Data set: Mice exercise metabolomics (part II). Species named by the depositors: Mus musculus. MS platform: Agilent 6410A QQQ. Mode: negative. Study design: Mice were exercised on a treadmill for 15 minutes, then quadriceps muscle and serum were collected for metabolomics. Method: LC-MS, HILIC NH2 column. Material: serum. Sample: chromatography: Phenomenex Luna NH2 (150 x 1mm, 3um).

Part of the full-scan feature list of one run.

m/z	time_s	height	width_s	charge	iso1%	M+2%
396.870	846	7.5e2	19	-	-	-
635.358	847	1.5e3	130	-	-	-
327.021	847	1.5e3	67	-	-	-
208.074	847	1.2e3	65	-	-	-
326.029	847	9.6e2	22	-	-	-
311.910	848	9.7e2	7	-	-	-
171.144	848	8.8e2	7	-	-	-
517.277	848	7.7e2	16	-	-	-
136.892	849	1.2e3	25	-	-	-
248.046	849	1.1e3	4	-	-	-
310.909	850	2.2e3	25	-	-	-
297.825	850	1.7e3	51	-	-	-
174.064	850	8.1e2	19	-	-	-
227.208	850	7.9e2	25	-	-	-
274.054	851	1.4e3	23	-	-	-
173.964	853	1.1e3	11	-	-	-
209.067	853	8.4e2	6	-	-	-
214.920	854	1.8e3	26	-	-	-
339.041	854	1.5e3	22	-	-	-
461.274	854	1.1e3	69	-	-	-
169.838	854	9.4e2	37	-	-	-
259.824	854	8.4e2	5	-	-	-
257.824	855	2.2e3	26	-	-	-
503.278	855	1.9e3	181	-	-	-
297.829	855	1.8e3	9	-	-	-
345.096	855	1.0e3	8	-	-	-
330.923	856	1.5e3	23	-	-	-
168.839	857	1.3e3	19	-	-	-
268.903	858	1.6e3	25	-	-	-
289.913	858	1.6e3	84	-	-	-
339.036	858	1.6e3	10	-	-	-
161.848	859	1.7e3	14	-	-	-
164.842	859	1.2e3	23	-	-	-
115.082	859	1.1e3	11	-	-	-
270.924	859	8.7e2	13	-	-	-
174.837	859	7.9e2	43	-	-	-
159.848	860	1.9e3	17	-	-	-
297.824	860	1.8e3	9	-	-	-
136.892	860	1.0e3	13	-	-	-
806.990	860	9.5e2	93	-	-	-
